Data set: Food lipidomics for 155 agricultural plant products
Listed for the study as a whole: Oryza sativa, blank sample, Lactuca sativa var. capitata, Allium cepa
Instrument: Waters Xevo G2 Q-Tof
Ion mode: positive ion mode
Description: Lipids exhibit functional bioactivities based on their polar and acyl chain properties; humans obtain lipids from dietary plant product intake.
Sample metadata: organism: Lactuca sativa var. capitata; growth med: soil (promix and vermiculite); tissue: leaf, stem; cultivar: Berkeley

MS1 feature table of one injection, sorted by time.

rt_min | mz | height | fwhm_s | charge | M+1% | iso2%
8.16 | 715.519 | 4.2e2 | 2 | - | - | -
8.16 | 684.673 | 4.0e2 | 7 | - | - | -
8.16 | 894.538 | 4.0e2 | 4 | - | - | -
8.16 | 966.844 | 4.0e2 | 5 | - | - | -
8.17 | 410.389 | 1.0e3 | 4 | - | - | -
8.17 | 756.540 | 5.4e2 | 2 | - | - | -
8.17 | 908.536 | 4.2e2 | 2 | - | - | -
8.17 | 888.776 | 4.2e2 | 4 | - | - | -
8.17 | 1064.932 | 3.4e2 | 5 | - | - | -
8.17 | 183.151 | 3.2e2 | 4 | - | - | -
8.17 | 429.373 | 3.1e2 | 5 | - | - | -
8.18 | 720.473 | 6.2e2 | 2 | - | - | -
8.18 | 149.022 | 5.5e2 | 5 | - | - | -
8.18 | 338.340 | 4.9e2 | 4 | - | - | -
8.18 | 910.773 | 4.6e2 | 2 | - | - | -
8.18 | 963.836 | 3.5e2 | 3 | - | - | -
8.18 | 392.283 | 3.5e2 | 4 | - | - | -
8.18 | 695.463 | 3.5e2 | 8 | - | - | -
8.19 | 151.117 | 5.6e2 | 3 | - | - | -
8.19 | 902.813 | 4.7e2 | 8 | - | - | -
8.19 | 891.046 | 4.2e2 | 3 | 2 | 64 | -
8.20 | 988.850 | 1.3e3 | 7 | 1 | 63 | -
8.20 | 886.781 | 8.9e2 | 5 | - | - | -
8.20 | 565.597 | 7.5e2 | 4 | - | - | -
8.20 | 702.619 | 7.0e2 | 3 | 1 | 53 | -
8.20 | 169.132 | 6.7e2 | 15 | - | - | -
8.20 | 929.804 | 5.2e2 | 5 | - | - | -
8.20 | 1039.891 | 4.5e2 | 4 | - | - | -
8.20 | 889.806 | 4.4e2 | 3 | 1 | 64 | -
8.20 | 171.150 | 4.2e2 | 2 | - | - | -
8.20 | 199.167 | 4.1e2 | 5 | - | - | -
8.21 | 893.702 | 1.2e3 | 5 | 1 | 49 | -
8.21 | 1003.885 | 8.2e2 | 7 | - | - | -
8.21 | 808.737 | 7.8e2 | 3 | - | - | -
8.21 | 958.817 | 7.8e2 | 3 | - | - | -
8.22 | 943.820 | 1.2e3 | 7 | - | - | -
8.22 | 942.812 | 1.0e3 | 7 | - | - | -
8.22 | 958.848 | 6.8e2 | 6 | - | - | -
8.22 | 601.551 | 4.9e2 | 7 | - | - | -
8.22 | 747.613 | 3.7e2 | 5 | - | - | -
8.22 | 714.509 | 1.3e3 | 10 | - | - | -
8.22 | 1002.865 | 6.1e2 | 7 | 1 | 98 | -
8.22 | 928.804 | 5.0e2 | 5 | - | - | -
8.22 | 566.592 | 4.7e2 | 4 | - | - | -
8.22 | 716.510 | 3.5e2 | 4 | - | - | -
8.22 | 947.820 | 3.3e2 | 3 | - | - | -
8.23 | 893.558 | 5.9e2 | 6 | - | - | -
8.23 | 666.680 | 5.5e2 | 3 | - | - | -
8.24 | 901.810 | 1.3e3 | 6 | - | - | -
8.24 | 835.774 | 1.0e3 | 3 | - | - | -
8.24 | 690.508 | 9.6e2 | 7 | 1 | 40 | -
8.24 | 682.709 | 5.8e2 | 7 | - | - | -
8.24 | 893.521 | 5.2e2 | 4 | - | - | -
8.24 | 886.765 | 4.7e2 | 5 | - | - | -
8.24 | 665.662 | 3.9e2 | 6 | - | - | -
8.26 | 834.756 | 1.3e3 | 5 | - | - | -
8.26 | 758.558 | 6.5e2 | 6 | - | - | -
8.26 | 835.737 | 5.4e2 | 4 | - | - | -
8.26 | 836.764 | 4.3e2 | 3 | - | - | -
8.27 | 704.634 | 7.7e2 | 7 | 1 | 48 | -
8.27 | 969.830 | 4.3e2 | 8 | 1 | 55 | -
8.29 | 814.545 | 6.1e2 | 4 | - | - | -
8.29 | 904.737 | 4.0e2 | 9 | - | - | -
8.29 | 538.456 | 3.7e2 | 6 | - | - | -
8.31 | 494.472 | 1.4e3 | 4 | - | - | -
8.31 | 478.450 | 6.0e2 | 5 | - | - | -
8.31 | 758.579 | 5.8e2 | 6 | - | - | -
8.31 | 941.821 | 5.6e2 | 6 | - | - | -
8.31 | 705.633 | 5.3e2 | 7 | - | - | -
8.31 | 750.710 | 4.4e2 | 5 | - | - | -
8.31 | 1038.873 | 3.6e2 | 4 | - | - | -
8.32 | 811.548 | 1.2e3 | 4 | 1 | 47 | -
8.32 | 764.724 | 1.1e3 | 5 | - | - | -
8.32 | 796.732 | 1.1e3 | 7 | - | - | -
8.32 | 763.713 | 9.8e2 | 7 | - | - | -
8.32 | 712.492 | 8.1e2 | 12 | - | - | -
8.32 | 716.525 | 5.2e2 | 7 | - | - | -
8.32 | 535.435 | 4.6e2 | 9 | - | - | -
8.32 | 495.482 | 3.9e2 | 7 | - | - | -
8.33 | 724.668 | 1.1e3 | 4 | - | - | -
8.33 | 170.133 | 7.9e2 | 6 | - | - | -
8.33 | 992.864 | 3.9e2 | 8 | - | - | -
8.33 | 890.054 | 3.4e2 | 4 | - | - | -
8.34 | 477.447 | 8.9e2 | 7 | - | - | -
8.34 | 893.544 | 8.7e2 | 6 | - | - | -
8.34 | 926.816 | 8.5e2 | 7 | - | - | -
8.34 | 392.289 | 4.4e2 | 7 | - | - | -
8.34 | 757.563 | 3.6e2 | 4 | - | - | -
8.34 | 912.803 | 3.5e2 | 3 | - | - | -
8.34 | 797.756 | 6.6e2 | 9 | 1 | 46 | -
8.34 | 715.502 | 3.9e2 | 6 | - | - | -
8.34 | 1014.862 | 3.3e2 | 6 | - | - | -
8.36 | 823.756 | 1.0e3 | 6 | - | - | -
8.36 | 784.550 | 7.1e2 | 12 | - | - | -
8.36 | 860.833 | 4.3e2 | 3 | - | - | -
8.37 | 149.024 | 6.9e2 | 7 | - | - | -
8.37 | 966.835 | 5.6e2 | 6 | - | - | -
8.37 | 688.481 | 4.5e2 | 10 | - | - | -
8.37 | 927.806 | 3.7e2 | 9 | - | - | -
8.37 | 941.845 | 5.6e2 | 4 | 1 | 41 | -
8.38 | 714.496 | 9.2e2 | 4 | - | - | -
8.38 | 756.553 | 4.2e2 | 3 | - | - | -
8.38 | 907.533 | 3.5e2 | 3 | - | - | -
8.38 | 697.480 | 3.0e2 | 5 | - | - | -
8.39 | 717.460 | 5.1e2 | 2 | - | - | -
8.39 | 810.766 | 4.3e2 | 2 | - | - | -
8.39 | 1038.905 | 4.3e2 | 4 | - | - | -
8.39 | 1008.872 | 3.8e2 | 1 | - | - | -
8.39 | 859.824 | 4.9e2 | 2 | - | - | -
8.39 | 892.535 | 4.5e2 | 4 | - | - | -
8.39 | 903.749 | 4.0e2 | 2 | - | - | -
8.39 | 811.733 | 3.7e2 | 2 | - | - | -
8.39 | 823.733 | 7.9e2 | 1 | - | - | -
8.39 | 823.773 | 5.7e2 | 2 | - | - | -
8.39 | 392.295 | 4.9e2 | 3 | - | - | -
8.39 | 889.534 | 4.0e2 | 2 | - | - | -
8.40 | 749.623 | 1.4e3 | 4 | - | - | -
8.40 | 893.565 | 6.5e2 | 1 | - | - | -
8.40 | 713.496 | 5.3e2 | 6 | - | - | -
8.40 | 893.521 | 5.1e2 | 2 | - | - | -
8.40 | 782.569 | 4.5e2 | 7 | - | - | -
8.40 | 978.791 | 4.4e2 | 3 | - | - | -
8.40 | 697.500 | 3.9e2 | 2 | - | - | -
8.40 | 780.542 | 3.9e2 | 2 | - | - | -
8.40 | 691.502 | 3.3e2 | 5 | - | - | -
8.40 | 1124.965 | 3.1e2 | 2 | - | - | -
8.40 | 648.660 | 3.1e2 | 1 | - | - | -
8.40 | 900.763 | 8.6e2 | 1 | - | - | -
8.40 | 973.855 | 6.8e2 | 3 | - | - | -
8.40 | 849.793 | 6.4e2 | 2 | - | - | -
8.40 | 901.784 | 5.0e2 | 2 | - | - | -
8.40 | 861.776 | 4.8e2 | 2 | - | - | -
8.40 | 872.768 | 4.3e2 | 2 | - | - | -
8.40 | 1085.710 | 3.2e2 | 2 | - | - | -
8.41 | 750.620 | 1.1e3 | 2 | 1 | 35 | -
8.41 | 188.960 | 9.0e2 | 3 | - | - | -
8.41 | 167.038 | 4.9e2 | 1 | - | - | -
8.41 | 1203.341 | 4.6e2 | 4 | - | - | -
8.41 | 808.561 | 4.2e2 | 9 | - | - | -
8.41 | 824.745 | 4.1e2 | 3 | - | - | -
8.41 | 535.414 | 3.7e2 | 1 | - | - | -
8.41 | 1023.888 | 3.5e2 | 2 | - | - | -
8.41 | 889.549 | 3.3e2 | 2 | - | - | -
8.41 | 912.806 | 7.2e2 | 1 | - | - | -
8.41 | 894.547 | 6.3e2 | 11 | 1 | 49 | -
8.41 | 590.604 | 5.7e2 | 2 | - | - | -
8.41 | 863.782 | 3.7e2 | 7 | - | - | -
8.42 | 190.957 | 1.0e3 | 5 | - | - | -
8.42 | 147.930 | 8.8e2 | 3 | - | - | -
8.42 | 1083.728 | 7.2e2 | 2 | - | - | -
8.42 | 893.540 | 6.3e2 | 2 | - | - | -
8.42 | 834.741 | 5.6e2 | 2 | - | - | -
8.42 | 999.809 | 5.4e2 | 2 | - | - | -
8.42 | 1110.937 | 4.5e2 | 1 | - | - | -
8.42 | 167.031 | 3.9e2 | 3 | - | - | -
8.42 | 1034.864 | 3.8e2 | 2 | - | - | -
8.42 | 766.652 | 3.7e2 | 5 | - | - | -
8.42 | 928.813 | 3.4e2 | 2 | - | - | -
8.42 | 978.810 | 3.2e2 | 3 | - | - | -
8.42 | 785.534 | 3.0e2 | 3 | - | - | -
8.42 | 149.931 | 8.7e2 | 5 | - | - | -
8.42 | 889.542 | 4.6e2 | 3 | - | - | -
8.42 | 1065.916 | 3.9e2 | 4 | - | - | -
8.42 | 824.771 | 3.5e2 | 2 | - | - | -
8.42 | 1064.918 | 3.5e2 | 5 | - | - | -
8.43 | 886.784 | 1.3e3 | 2 | 1 | 59 | -
8.43 | 976.827 | 8.6e2 | 3 | 1 | 88 | -
8.43 | 188.956 | 8.5e2 | 5 | - | - | -
8.43 | 1205.340 | 6.3e2 | 2 | - | - | -
8.43 | 1086.739 | 5.0e2 | 4 | 1 | 41 | -
8.43 | 1085.750 | 5.0e2 | 3 | - | - | -
8.43 | 756.547 | 3.8e2 | 4 | - | - | -
8.43 | 913.810 | 3.4e2 | 2 | - | - | -
8.43 | 171.149 | 3.2e2 | 3 | - | - | -
8.43 | 1022.879 | 4.7e2 | 1 | - | - | -
8.43 | 338.342 | 3.5e2 | 1 | - | - | -
8.43 | 151.123 | 3.2e2 | 3 | - | - | -
8.43 | 940.850 | 3.2e2 | 2 | - | - | -
8.43 | 927.826 | 7.2e2 | 5 | - | - | -
8.43 | 835.754 | 6.3e2 | 2 | - | - | -
8.43 | 169.138 | 3.7e2 | 5 | - | - | -
8.44 | 147.933 | 8.6e2 | 2 | - | - | -
8.44 | 976.811 | 8.4e2 | 2 | 1 | 79 | -
8.44 | 810.759 | 6.1e2 | 3 | - | - | -
8.44 | 860.769 | 4.9e2 | 2 | - | - | -
8.44 | 808.523 | 4.3e2 | 2 | - | - | -
8.44 | 978.862 | 3.3e2 | 8 | - | - | -
8.44 | 391.287 | 1.4e3 | 5 | - | - | -
8.44 | 850.751 | 1.0e3 | 2 | - | - | -
8.44 | 850.588 | 5.5e2 | 2 | - | - | -
8.44 | 1202.332 | 3.6e2 | 2 | - | - | -
8.44 | 783.563 | 3.4e2 | 4 | - | - | -
8.45 | 926.819 | 1.2e3 | 5 | - | - | -
8.45 | 774.703 | 1.0e3 | 3 | - | - | -
8.45 | 149.022 | 5.7e2 | 2 | - | - | -
8.45 | 891.822 | 5.7e2 | 2 | - | - | -
8.45 | 695.459 | 4.5e2 | 6 | - | - | -
8.45 | 876.824 | 3.2e2 | 3 | - | - | -
8.45 | 129.102 | 2.9e2 | 1 | - | - | -
8.45 | 712.472 | 7.5e2 | 3 | - | - | -
8.45 | 775.717 | 6.3e2 | 4 | - | - | -
8.45 | 207.157 | 5.5e2 | 3 | - | - | -
8.45 | 870.679 | 4.1e2 | 2 | - | - | -
8.45 | 967.849 | 3.3e2 | 4 | - | - | -
8.45 | 155.117 | 2.9e2 | 4 | - | - | -
8.46 | 972.874 | 4.8e2 | 5 | - | - | -
8.46 | 756.530 | 4.1e2 | 4 | - | - | -
8.46 | 759.577 | 3.3e2 | 8 | - | - | -
8.47 | 926.796 | 7.8e2 | 4 | - | - | -
8.48 | 409.384 | 1.3e3 | 4 | - | - | -
8.48 | 951.810 | 5.6e2 | 3 | 1 | 37 | -
8.48 | 964.865 | 4.0e2 | 4 | - | - | -
8.48 | 782.567 | 3.6e2 | 4 | - | - | -
8.49 | 811.758 | 6.4e2 | 6 | - | - | -
8.49 | 869.700 | 3.3e2 | 5 | - | - | -
8.50 | 774.715 | 5.3e2 | 3 | - | - | -
8.50 | 965.844 | 5.2e2 | 3 | - | - | -
8.50 | 697.469 | 3.4e2 | 4 | - | - | -
8.50 | 873.582 | 3.2e2 | 5 | - | - | -
8.50 | 966.860 | 3.0e2 | 5 | - | - | -
8.50 | 892.779 | 2.9e2 | 4 | - | - | -
8.51 | 871.717 | 3.9e2 | 4 | - | - | -
8.52 | 916.823 | 1.3e3 | 6 | - | - | -
8.52 | 810.744 | 9.6e2 | 5 | - | - | -
8.52 | 391.294 | 8.7e2 | 3 | - | - | -
8.52 | 705.622 | 6.7e2 | 2 | - | - | -
8.52 | 646.655 | 5.6e2 | 4 | - | - | -
8.52 | 545.509 | 5.2e2 | 4 | - | - | -
8.52 | 892.823 | 5.2e2 | 5 | 1 | 70 | -
8.52 | 809.555 | 3.4e2 | 4 | - | - | -
8.52 | 662.680 | 1.3e3 | 5 | - | - | -
8.52 | 695.445 | 3.8e2 | 1 | - | - | -
8.52 | 904.816 | 3.6e2 | 5 | - | - | -
8.52 | 783.573 | 3.3e2 | 3 | - | - | -
8.53 | 712.487 | 1.3e3 | 2 | 1 | 26 | -
8.53 | 950.806 | 7.8e2 | 3 | - | - | -
8.53 | 703.707 | 4.8e2 | 3 | - | - | -
8.53 | 780.549 | 4.5e2 | 2 | - | - | -
8.53 | 663.671 | 3.7e2 | 6 | - | - | -
8.53 | 645.653 | 8.9e2 | 5 | - | - | -
8.53 | 891.793 | 8.3e2 | 7 | - | - | -
8.53 | 879.750 | 6.6e2 | 2 | 1 | 37 | -
8.53 | 149.023 | 6.5e2 | 9 | - | - | -
8.53 | 705.652 | 6.3e2 | 4 | - | - | -
8.53 | 903.802 | 3.8e2 | 2 | - | - | -
8.54 | 915.815 | 1.4e3 | 4 | - | - | -
8.54 | 830.720 | 9.7e2 | 2 | - | - | -
8.54 | 950.836 | 5.9e2 | 3 | - | - | -
8.54 | 782.586 | 5.1e2 | 6 | - | - | -
8.54 | 728.669 | 4.8e2 | 2 | - | - | -
8.54 | 663.680 | 4.7e2 | 5 | - | - | -
8.54 | 658.654 | 3.7e2 | 3 | - | - | -
8.54 | 746.685 | 3.3e2 | 2 | - | - | -
8.54 | 902.821 | 3.2e2 | 2 | - | - | -
8.54 | 757.545 | 3.0e2 | 4 | - | - | -
8.54 | 687.668 | 5.5e2 | 3 | - | - | -
8.54 | 691.508 | 3.7e2 | 5 | - | - | -
8.54 | 869.683 | 3.3e2 | 3 | - | - | -
8.54 | 879.770 | 3.0e2 | 2 | - | - | -
8.54 | 714.507 | 1.1e3 | 7 | - | - | -
8.54 | 852.761 | 8.4e2 | 4 | - | - | -
8.54 | 758.568 | 7.5e2 | 6 | - | - | -
8.54 | 535.426 | 4.5e2 | 4 | - | - | -
8.54 | 1004.898 | 4.1e2 | 2 | - | - | -
8.54 | 616.598 | 3.0e2 | 2 | - | - | -
8.55 | 784.564 | 5.6e2 | 2 | - | - | -
8.55 | 852.808 | 3.3e2 | 2 | - | - | -
8.55 | 729.683 | 3.3e2 | 2 | - | - | -
8.55 | 916.847 | 1.0e3 | 3 | - | - | -
8.55 | 410.382 | 7.8e2 | 4 | - | - | -
8.55 | 888.772 | 6.2e2 | 2 | - | - | -
8.55 | 811.763 | 6.1e2 | 3 | - | - | -
8.56 | 615.599 | 9.0e2 | 3 | - | - | -
8.56 | 669.613 | 6.1e2 | 1 | - | - | -
8.56 | 782.571 | 4.8e2 | 7 | - | - | -
8.56 | 890.773 | 4.6e2 | 1 | - | - | -
8.56 | 964.833 | 3.9e2 | 3 | - | - | -
8.56 | 151.120 | 3.0e2 | 4 | - | - | -
8.56 | 837.772 | 8.6e2 | 1 | - | - | -
8.56 | 690.513 | 7.9e2 | 2 | - | - | -
8.56 | 688.656 | 7.2e2 | 2 | - | - | -
8.56 | 392.286 | 6.8e2 | 2 | - | - | -
8.56 | 893.529 | 6.1e2 | 5 | - | - | -
8.56 | 279.157 | 4.4e2 | 3 | - | - | -
8.56 | 829.758 | 4.2e2 | 1 | - | - | -
8.56 | 636.673 | 3.5e2 | 3 | - | - | -
8.57 | 879.066 | 4.0e2 | 4 | - | - | -
8.57 | 717.458 | 3.5e2 | 1 | - | - | -
8.57 | 893.551 | 7.7e2 | 3 | - | - | -
8.57 | 620.645 | 3.8e2 | 2 | - | - | -
8.57 | 870.670 | 3.6e2 | 1 | - | - | -
8.57 | 892.543 | 3.3e2 | 1 | - | - | -
8.57 | 892.793 | 3.3e2 | 5 | - | - | -
8.57 | 615.610 | 8.8e2 | 3 | 1 | 58 | -
8.58 | 674.599 | 7.4e2 | 3 | - | - | -
8.58 | 942.818 | 5.7e2 | 2 | - | - | -
8.58 | 878.786 | 4.4e2 | 2 | - | - | -
8.58 | 669.603 | 4.2e2 | 2 | - | - | -
8.58 | 895.539 | 3.6e2 | 4 | - | - | -
8.59 | 167.036 | 5.1e2 | 2 | - | - | -
8.59 | 658.646 | 3.2e2 | 3 | - | - | -
8.59 | 890.783 | 8.1e2 | 4 | - | - | -
8.59 | 834.726 | 6.4e2 | 4 | - | - | -
8.59 | 615.596 | 4.2e2 | 3 | - | - | -
8.59 | 918.806 | 3.7e2 | 3 | - | - | -
8.60 | 188.958 | 1.1e3 | 6 | - | - | -
8.60 | 190.958 | 8.1e2 | 12 | - | - | -
8.60 | 851.783 | 7.5e2 | 1 | 1 | 43 | -
8.60 | 780.540 | 4.8e2 | 2 | - | - | -
8.60 | 941.843 | 3.9e2 | 1 | - | - | -
8.60 | 829.708 | 1.0e3 | 3 | - | - | -
8.60 | 893.563 | 4.5e2 | 2 | 1 | 64 | -
8.60 | 977.829 | 4.4e2 | 2 | - | - | -
8.60 | 691.514 | 3.7e2 | 2 | - | - | -
8.60 | 903.845 | 3.0e2 | 3 | - | - | -
8.61 | 959.818 | 8.5e2 | 1 | - | - | -
8.61 | 862.778 | 4.8e2 | 3 | - | - | -
8.61 | 997.877 | 3.6e2 | 3 | - | - | -
8.61 | 781.522 | 3.0e2 | 2 | - | - | -
8.61 | 149.932 | 1.1e3 | 6 | - | - | -
8.61 | 872.595 | 8.7e2 | 3 | 1 | 66 | -
8.61 | 1035.878 | 5.3e2 | 3 | - | - | -
8.61 | 916.835 | 4.5e2 | 2 | - | - | -
8.61 | 877.785 | 3.8e2 | 1 | - | - | -
8.61 | 835.716 | 3.6e2 | 5 | - | - | -
8.61 | 714.467 | 3.4e2 | 3 | - | - | -
8.61 | 888.773 | 3.2e2 | 2 | - | - | -
8.61 | 552.439 | 3.1e2 | 2 | - | - | -
8.61 | 706.654 | 6.6e2 | 2 | - | - | -
8.61 | 705.629 | 5.2e2 | 2 | - | - | -
8.61 | 151.120 | 4.6e2 | 2 | - | - | -
8.61 | 575.512 | 3.5e2 | 2 | - | - | -
8.62 | 871.555 | 1.2e3 | 2 | - | - | -
8.62 | 396.367 | 7.3e2 | 4 | - | - | -
8.62 | 905.779 | 5.1e2 | 4 | 1 | 51 | -
8.62 | 903.809 | 4.5e2 | 4 | - | - | -
8.62 | 732.664 | 4.3e2 | 5 | - | - | -
8.62 | 960.830 | 3.7e2 | 3 | - | - | -
8.62 | 875.745 | 3.5e2 | 2 | - | - | -
8.62 | 836.758 | 9.6e2 | 2 | - | - | -
8.62 | 876.792 | 8.6e2 | 2 | - | - | -
8.62 | 695.480 | 3.9e2 | 3 | - | - | -
8.62 | 535.426 | 3.7e2 | 3 | - | - | -
8.63 | 756.561 | 5.8e2 | 3 | - | - | -
8.63 | 891.799 | 3.5e2 | 3 | - | - | -
8.63 | 894.537 | 7.0e2 | 3 | - | - | -
8.64 | 871.585 | 8.6e2 | 2 | - | - | -
8.64 | 943.847 | 8.3e2 | 5 | 1 | 45 | -
8.64 | 825.781 | 5.6e2 | 3 | - | - | -
8.64 | 715.517 | 5.2e2 | 4 | - | - | -
8.64 | 710.685 | 4.9e2 | 2 | - | - | -
8.64 | 970.846 | 3.5e2 | 2 | - | - | -
8.64 | 863.765 | 3.0e2 | 2 | - | - | -
8.64 | 941.831 | 1.3e3 | 4 | - | - | -
8.64 | 190.952 | 9.1e2 | 2 | - | - | -
8.65 | 832.744 | 1.1e3 | 2 | - | - | -
8.65 | 149.934 | 7.3e2 | 2 | - | - | -
8.65 | 759.557 | 3.6e2 | 3 | - | - | -
8.65 | 929.831 | 3.5e2 | 2 | - | - | -
8.65 | 942.842 | 1.3e3 | 5 | - | - | -
8.65 | 692.631 | 6.2e2 | 5 | - | - | -
8.65 | 892.548 | 2.9e2 | 2 | - | - | -
8.65 | 732.651 | 4.8e2 | 3 | - | - | -
8.66 | 706.640 | 8.1e2 | 5 | - | - | -
8.66 | 712.495 | 7.4e2 | 2 | 1 | 67 | -
8.66 | 905.755 | 7.0e2 | 3 | - | - | -
8.66 | 169.130 | 4.1e2 | 3 | - | - | -
8.66 | 690.507 | 1.2e3 | 10 | - | - | -
8.66 | 832.726 | 6.8e2 | 2 | - | - | -
8.66 | 892.532 | 5.4e2 | 1 | - | - | -
8.66 | 129.102 | 3.6e2 | 2 | - | - | -
8.66 | 733.680 | 3.4e2 | 4 | - | - | -
8.67 | 396.375 | 4.5e2 | 5 | - | - | -
8.67 | 692.520 | 4.1e2 | 3 | - | - | -
8.67 | 908.527 | 3.9e2 | 1 | - | - | -
8.67 | 279.156 | 5.9e2 | 3 | - | - | -
8.67 | 848.776 | 3.5e2 | 3 | - | - | -
8.67 | 784.568 | 3.4e2 | 2 | - | - | -
8.68 | 125.108 | 5.3e2 | 3 | - | - | -
8.68 | 188.955 | 5.0e2 | 2 | - | - | -
8.68 | 706.660 | 7.3e2 | 3 | - | - | -
8.68 | 842.800 | 4.7e2 | 3 | - | - | -
8.69 | 927.821 | 9.4e2 | 5 | - | - | -
8.69 | 863.780 | 4.3e2 | 2 | - | - | -
8.70 | 706.645 | 1.2e3 | 3 | - | - | -
8.70 | 967.857 | 3.3e2 | 2 | - | - | -
8.70 | 801.757 | 1.4e3 | 5 | 1 | 45 | -
8.70 | 582.619 | 4.1e2 | 3 | - | - | -
8.71 | 714.506 | 1.1e3 | 4 | - | - | -
8.71 | 862.785 | 9.5e2 | 3 | - | - | -
8.71 | 690.515 | 8.1e2 | 4 | 1 | 29 | -
8.71 | 824.760 | 6.0e2 | 4 | - | - | -
8.71 | 927.841 | 5.8e2 | 3 | - | - | -
8.71 | 167.034 | 4.4e2 | 2 | - | - | -
8.71 | 128.107 | 3.6e2 | 3 | - | - | -
8.71 | 171.148 | 3.3e2 | 4 | - | - | -
8.71 | 170.129 | 1.0e3 | 35 | - | - | -
8.71 | 713.501 | 5.1e2 | 4 | - | - | -
8.71 | 188.958 | 5.0e2 | 5 | - | - | -
8.71 | 612.641 | 4.0e2 | 4 | - | - | -
